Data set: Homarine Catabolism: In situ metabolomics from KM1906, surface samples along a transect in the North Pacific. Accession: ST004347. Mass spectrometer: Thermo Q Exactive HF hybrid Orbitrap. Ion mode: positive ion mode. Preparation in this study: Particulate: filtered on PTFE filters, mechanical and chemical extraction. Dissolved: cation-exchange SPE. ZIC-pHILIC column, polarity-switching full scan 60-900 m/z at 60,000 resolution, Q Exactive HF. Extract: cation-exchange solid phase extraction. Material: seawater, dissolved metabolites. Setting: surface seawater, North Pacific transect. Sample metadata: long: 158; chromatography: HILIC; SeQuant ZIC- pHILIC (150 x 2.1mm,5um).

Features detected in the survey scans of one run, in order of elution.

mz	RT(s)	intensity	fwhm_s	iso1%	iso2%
84.056	416	3.8e4	22	-	-
154.050	416	2.7e4	32	-	-
109.077	416	2.4e4	105	-	-
114.067	416	2.1e4	24	-	-
124.040	416	1.9e4	17	-	-
70.041	416	1.9e4	12	-	-
104.108	416	1.8e4	39	-	-
73.040	416	1.7e4	20	-	-
180.066	416	1.7e4	24	-	-
126.092	416	1.7e4	28	-	-
304.176	416	1.6e4	10	-	-
150.128	416	1.4e4	54	-	-
209.154	416	1.4e4	6	-	-
144.081	417	2.3e4	28	-	-
208.118	417	1.8e4	16	-	-
378.863	417	1.8e4	12	-	-
142.086	417	1.7e4	60	-	-
111.081	417	1.4e4	6	-	-
249.185	417	1.4e4	9	-	-
172.097	418	3.8e4	61	-	-
170.118	418	1.7e4	74	-	-
136.112	418	1.6e4	25	-	-
167.005	418	1.6e4	26	-	-
127.087	419	3.1e4	33	-	-
155.090	419	1.7e4	19	-	-
112.051	420	6.1e4	29	-	-
340.349	420	2.1e4	6	-	-
186.149	420	1.8e4	29	-	-
198.149	421	2.0e4	74	-	-
137.107	421	2.0e4	10	-	-
136.062	421	1.9e4	22	-	-
165.139	421	1.8e4	33	-	-
198.113	421	1.5e4	22	-	-
161.012	421	1.5e4	16	-	-
158.081	422	2.2e4	35	-	-
95.019	422	1.6e4	20	-	-
180.057	422	1.5e4	12	-	-
216.095	423	4.6e4	21	-	-
138.066	423	3.0e4	37	-	-
162.113	423	2.1e4	24	-	-
120.081	423	2.1e4	16	-	-
226.211	423	2.0e4	81	-	-
140.082	423	1.8e4	14	-	-
123.041	423	1.7e4	53	-	-
84.045	423	1.4e4	17	-	-
416.374	423	1.4e4	69	-	-
382.877	424	2.8e4	16	-	-
142.004	424	2.0e4	75	-	-
101.060	424	1.9e4	47	-	-
278.212	424	1.8e4	16	-	-
162.985	424	1.7e4	61	-	-
182.048	424	1.6e4	6	-	-
99.025	425	2.1e4	19	-	-
96.033	425	1.9e4	11	-	-
416.848	425	1.6e4	5	-	-
108.045	425	1.5e4	17	-	-
355.935	426	1.6e4	5	-	-
265.178	427	3.6e4	42	-	-
98.091	427	3.1e4	11	-	-
180.102	427	2.1e4	59	-	-
164.067	427	1.8e4	14	-	-
211.096	427	1.5e4	16	-	-
113.060	427	1.5e4	8	-	-
256.059	427	3.3e4	9	-	-
71.050	427	2.1e4	23	-	-
356.280	427	1.9e4	41	-	-
134.097	427	1.8e4	7	-	-
82.066	427	1.7e4	7	-	-
105.070	427	1.5e4	8	-	-
129.077	427	1.4e4	9	-	-
214.984	428	2.6e4	30	-	-
166.975	428	2.1e4	34	-	-
239.128	428	2.0e4	36	-	-
181.642	428	1.8e4	5	-	-
168.158	428	1.6e4	7	-	-
193.095	429	3.5e4	86	-	-
212.212	429	3.2e4	24	-	-
199.054	429	2.2e4	33	-	-
170.154	429	1.9e4	76	-	-
152.128	429	1.8e4	9	-	-
150.128	429	1.7e4	11	-	-
312.229	429	1.5e4	10	-	-
186.953	430	3.0e4	71	-	-
148.097	430	2.9e4	23	-	-
73.066	430	2.6e4	33	-	-
63.064	430	2.0e4	61	-	-
157.170	430	1.7e4	54	-	-
156.150	431	3.4e4	17	-	-
147.081	431	3.1e4	58	-	-
240.919	431	2.5e4	26	-	-
128.144	431	2.5e4	23	-	-
445.166	431	2.5e4	24	-	-
208.181	431	2.5e4	33	-	-
228.123	431	2.2e4	5	-	-
188.027	431	2.2e4	13	-	-
200.968	431	2.2e4	60	-	-
160.023	431	2.1e4	45	-	-
89.060	431	2.0e4	32	-	-
246.243	431	1.8e4	5	-	-
98.061	431	1.8e4	62	-	-
199.127	432	5.1e4	35	-	-
399.891	432	3.0e4	25	-	-
157.097	432	2.5e4	28	-	-
230.916	432	2.3e4	7	-	-
680.481	432	2.3e4	12	-	-
153.091	432	2.1e4	20	-	-
129.103	432	1.6e4	88	-	-
216.067	433	2.4e4	38	-	-
401.888	433	2.1e4	64	-	-
100.040	433	1.9e4	35	-	-
160.097	433	1.8e4	10	-	-
140.046	434	2.3e4	10	-	-
117.139	434	2.2e4	45	-	-
105.034	434	1.8e4	9	-	-
382.878	435	2.7e4	6	-	-
248.164	435	2.5e4	6	-	-
151.112	435	2.3e4	38	-	-
105.045	436	3.8e4	21	-	-
159.031	436	3.1e4	15	-	-
115.948	437	4.7e4	18	-	-
354.099	437	3.5e4	42	-	-
256.059	437	2.7e4	6	-	-
136.076	437	2.5e4	31	-	-
156.991	437	2.4e4	57	-	-
128.071	437	1.8e4	10	-	-
104.107	437	2.2e4	14	-	-
157.170	437	1.9e4	5	-	-
104.969	438	3.2e4	19	-	-
181.140	438	2.9e4	9	-	-
108.927	438	2.5e4	18	-	-
145.995	438	2.5e4	9	-	-
154.087	438	2.3e4	5	-	-
124.028	438	2.2e4	30	-	-
335.979	439	6.0e4	22	-	-
98.091	439	3.8e4	16	-	-
213.160	439	3.2e4	8	-	-
227.304	440	4.9e4	20	-	-
300.885	440	4.9e4	62	-	-
141.066	440	4.3e4	24	-	-
84.058	440	2.9e4	6	-	-
175.072	440	2.9e4	18	-	-
125.108	441	5.5e4	57	-	-
208.128	441	4.8e4	320	-	-
163.001	441	4.2e4	18	-	-
158.118	441	2.9e4	31	-	-
123.961	441	2.8e4	13	-	-
474.895	442	5.2e4	3	-	-
181.646	442	4.2e4	23	-	-
399.109	442	4.0e4	115	-	-
136.097	442	2.8e4	9	-	-
90.917	442	2.8e4	22	-	-
213.094	442	2.6e4	54	-	-
234.918	442	2.3e4	25	-	-
180.381	443	4.9e4	13	-	-
136.994	443	4.6e4	23	-	-
178.986	443	4.2e4	77	-	-
91.051	443	4.1e4	15	-	-
169.123	443	3.7e4	29	-	-
118.421	443	3.2e4	17	-	-
239.128	443	3.1e4	6	-	-
135.011	443	3.0e4	17	-	-
164.137	443	2.9e4	105	-	-
256.166	443	2.7e4	51	-	-
108.081	443	2.6e4	94	-	-
240.143	444	6.4e4	127	-	-
158.081	444	3.2e4	17	-	-
66.035	444	2.3e4	10	-	-
239.065	445	4.6e4	24	-	-
150.965	445	3.8e4	17	-	-
355.369	445	3.5e4	25	-	-
167.107	445	2.8e4	13	-	-
103.087	446	5.5e4	20	-	-
123.984	446	2.5e4	10	-	-
166.050	447	3.5e4	14	-	-
133.134	447	3.4e4	110	-	-
147.081	447	3.3e4	11	-	-
200.968	448	3.0e4	13	-	-
286.213	448	1.8e4	26	-	-
445.165	449	3.6e4	11	-	-
112.087	449	3.5e4	67	-	-
251.223	449	3.2e4	34	-	-
384.359	449	3.2e4	26	-	-
105.069	449	2.1e4	7	-	-
259.997	449	5.7e4	22	-	-
329.280	449	4.4e4	75	-	-
227.306	449	4.1e4	5	-	-
195.088	449	3.2e4	147	-	-
130.050	449	3.1e4	20	-	-
140.144	449	2.9e4	15	-	-
116.053	449	2.6e4	21	-	-
126.105	450	4.7e4	19	-	-
248.164	450	2.8e4	22	-	-
62.073	450	2.3e4	14	-	-
125.096	450	2.2e4	10	-	-
105.034	450	1.9e4	158	-	-
142.080	451	5.9e4	5	-	-
209.013	451	3.0e4	12	-	-
318.028	451	2.3e4	26	-	-
140.107	452	2.5e4	28	-	-
128.071	453	5.4e4	6	-	-
430.058	453	3.0e4	18	-	-
182.153	453	2.7e4	17	-	-
360.181	453	2.7e4	5	-	-
177.063	453	1.9e4	9	-	-
155.118	453	1.8e4	53	-	-
117.754	454	4.0e4	23	-	-
164.136	454	3.5e4	8	-	-
315.301	454	3.2e4	16	-	-
179.064	454	3.2e4	7	-	-
340.349	454	2.7e4	20	-	-
156.150	454	2.7e4	34	-	-
197.067	455	6.7e4	23	-	-
127.075	456	2.1e4	14	-	-
136.112	456	2.0e4	16	-	-
73.085	456	2.0e4	24	-	-
143.107	456	1.9e4	38	-	-
154.086	456	1.7e4	82	-	-
120.056	457	4.6e4	10	-	-
69.045	457	4.3e4	14	-	-
86.097	457	4.1e4	10	-	-
84.057	457	2.9e4	23	-	-
71.050	457	2.0e4	30	-	-
225.135	457	1.9e4	5	-	-
356.280	457	1.5e4	7	-	-
212.074	458	6.2e4	30	-	-
96.056	458	4.6e4	16	-	-
82.053	458	3.1e4	42	-	-
436.343	458	3.0e4	36	-	-
123.056	458	2.7e4	23	-	-
97.051	458	2.6e4	6	-	-
144.081	458	2.4e4	19	-	-
106.066	458	2.3e4	17	-	-
204.123	458	2.3e4	17	-	-
97.065	458	2.0e4	127	-	-
109.065	458	1.5e4	6	-	-
84.081	459	2.1e4	34	-	-
234.134	459	1.9e4	26	-	-
141.984	459	1.7e4	6	-	-
302.306	459	1.4e4	8	-	-
140.143	460	2.2e4	22	-	-
148.039	460	2.2e4	26	-	-
113.046	460	2.0e4	7	-	-
73.040	460	2.0e4	5	-	-
239.128	460	1.8e4	105	-	-
105.070	460	1.7e4	9	-	-
154.050	460	1.6e4	8	-	-
188.128	460	1.4e4	12	-	-
185.117	460	1.4e4	5	-	-
98.061	461	2.2e4	40	-	-
117.139	461	1.9e4	50	-	-
141.091	461	1.8e4	84	-	-
89.060	461	1.7e4	25	-	-
316.285	461	1.5e4	7	-	-
185.165	461	1.5e4	9	-	-
191.139	461	2.9e4	18	-	-
93.045	461	2.5e4	24	-	-
147.081	461	2.4e4	49	-	-
286.117	461	1.5e4	41	-	-
85.052	462	3.7e4	15	-	-
148.112	462	3.5e4	21	-	-
313.176	462	2.0e4	54	-	-
208.170	462	1.9e4	22	-	-
128.144	462	1.8e4	37	-	-
131.163	462	1.8e4	58	-	-
112.040	462	1.7e4	22	-	-
70.041	462	1.7e4	8	-	-
144.077	462	1.7e4	62	-	-
153.077	462	1.5e4	47	-	-
164.107	463	1.4e4	14	-	-
67.042	464	2.8e4	147	-	-
378.863	464	2.7e4	41	-	-
100.051	464	2.5e4	13	-	-
157.097	464	2.2e4	23	-	-
251.985	464	1.9e4	42	-	-
170.118	464	1.8e4	55	-	-
68.050	464	1.7e4	22	-	-
165.139	464	1.6e4	40	-	-
82.066	464	1.6e4	26	-	-
120.081	464	1.5e4	12	-	-
111.044	465	6.1e4	24	-	-
116.127	465	2.4e4	72	-	-
142.061	465	2.2e4	20	-	-
128.107	465	2.0e4	21	-	-
225.135	465	2.0e4	9	-	-
122.072	465	1.9e4	5	-	-
80.949	465	1.9e4	33	-	-
170.154	465	1.9e4	11	-	-
174.113	465	1.8e4	98	-	-
430.025	465	1.7e4	34	-	-
142.080	466	5.3e4	15	-	-
98.091	466	3.2e4	9	-	-
155.154	466	2.8e4	19	-	-
136.062	466	2.2e4	27	-	-
99.092	466	1.7e4	78	-	-
182.027	466	1.6e4	16	-	-
130.065	466	1.6e4	14	-	-
141.034	467	3.4e4	20	-	-
295.058	467	2.1e4	20	-	-
279.903	467	2.0e4	40	-	-
262.144	467	1.4e4	21	-	-
140.034	468	4.3e4	21	-	-
199.085	468	3.6e4	20	-	-
109.040	468	2.3e4	21	-	-
117.049	468	1.5e4	7	-	-
88.022	468	1.4e4	31	-	-
71.069	468	1.4e4	34	-	-
115.087	469	1.7e4	17	-	-
129.077	469	1.7e4	14	-	-
188.948	469	1.5e4	13	-	-
208.181	469	1.4e4	18	-	-
226.211	469	1.4e4	27	-	-
186.149	471	1.6e4	12	-	-
126.092	471	1.5e4	10	-	-
145.986	471	1.4e4	18	-	-
216.067	472	2.6e4	41	-	-
475.894	472	1.5e4	8	-	-
127.050	473	5.6e4	22	-	-
93.138	473	4.3e4	21	-	-
396.395	473	2.0e4	18	-	-
230.065	473	1.7e4	13	-	-
252.080	473	1.5e4	17	-	-
234.918	474	2.6e4	35	-	-
92.132	474	1.5e4	9	-	-
158.137	474	1.5e4	8	-	-
416.848	474	2.4e4	42	-	-
252.025	474	1.5e4	19	-	-
122.060	475	1.5e4	20	-	-
113.046	475	1.5e4	5	-	-
109.065	475	1.4e4	22	-	-
138.137	476	4.5e4	23	-	-
115.047	476	3.6e4	23	-	-
251.223	476	2.4e4	88	-	-
162.111	476	1.8e4	18	-	-
166.975	477	2.0e4	40	-	-
230.098	477	1.7e4	13	-	-
357.880	477	1.6e4	19	-	-
402.885	478	1.6e4	29	-	-
122.072	478	1.5e4	24	-	-
96.033	478	1.4e4	23	-	-
152.128	478	1.4e4	39	-	-
179.064	479	1.6e4	31	-	-
381.298	479	1.5e4	5	-	-
168.946	480	3.5e4	70	-	-
338.870	480	2.2e4	48	-	-
438.830	480	1.5e4	14	-	-
178.108	481	1.4e4	25	-	-
141.066	483	1.8e4	34	-	-
114.067	483	1.5e4	15	-	-
208.181	483	1.5e4	9	-	-
159.077	484	1.9e4	19	-	-
160.097	484	1.7e4	22	-	-
86.036	484	1.6e4	17	-	-
352.910	484	1.6e4	37	-	-
117.111	484	1.5e4	9	-	-
343.155	484	1.4e4	12	-	-
319.055	485	2.2e4	34	-	-
157.170	485	1.7e4	48	-	-
189.149	485	1.5e4	21	-	-
142.080	486	4.7e4	16	-	-
98.091	486	2.6e4	8	-	-
106.075	487	2.1e4	179	-	-
202.144	487	1.7e4	9	-	-
218.212	487	1.4e4	43	-	-
280.900	488	1.7e4	9	-	-
210.930	488	1.6e4	53	-	-
209.154	489	1.9e4	14	-	-
680.481	489	1.8e4	40	-	-
225.135	490	1.7e4	20	-	-
556.843	490	1.6e4	30	-	-
102.067	490	1.4e4	17	-	-
188.032	491	2.0e4	66	-	-
163.050	492	2.0e4	20	-	-
78.956	492	1.6e4	43	-	-
110.061	493	1.7e4	39	-	-
168.123	493	1.6e4	29	-	-
73.040	493	1.5e4	17	-	-
126.075	494	1.4e4	10	-	-
97.017	495	4.4e4	48	-	-
209.013	495	1.6e4	50	-	-
356.280	495	1.5e4	6	-	-
165.924	496	4.2e4	22	-	-
167.922	496	3.8e4	20	-	-
202.180	496	2.1e4	159	-	-
422.845	496	1.7e4	17	-	-
222.113	497	3.2e4	20	-	-
164.092	497	1.5e4	16	-	-
278.212	497	1.4e4	23	-	-
337.983	498	5.5e4	25	-	-
186.149	498	1.6e4	7	-	-
137.082	498	1.6e4	32	-	-
335.987	499	4.3e4	19	-	-
140.871	499	1.9e4	19	-	-
174.994	499	1.8e4	26	-	-
168.066	499	1.7e4	20	-	-
188.128	499	1.5e4	21	-	-
396.395	499	1.5e4	18	-	-
142.869	500	2.3e4	22	-	-
318.939	500	2.1e4	23	-	-
149.971	500	1.9e4	18	-	-
227.305	500	1.8e4	23	-	-
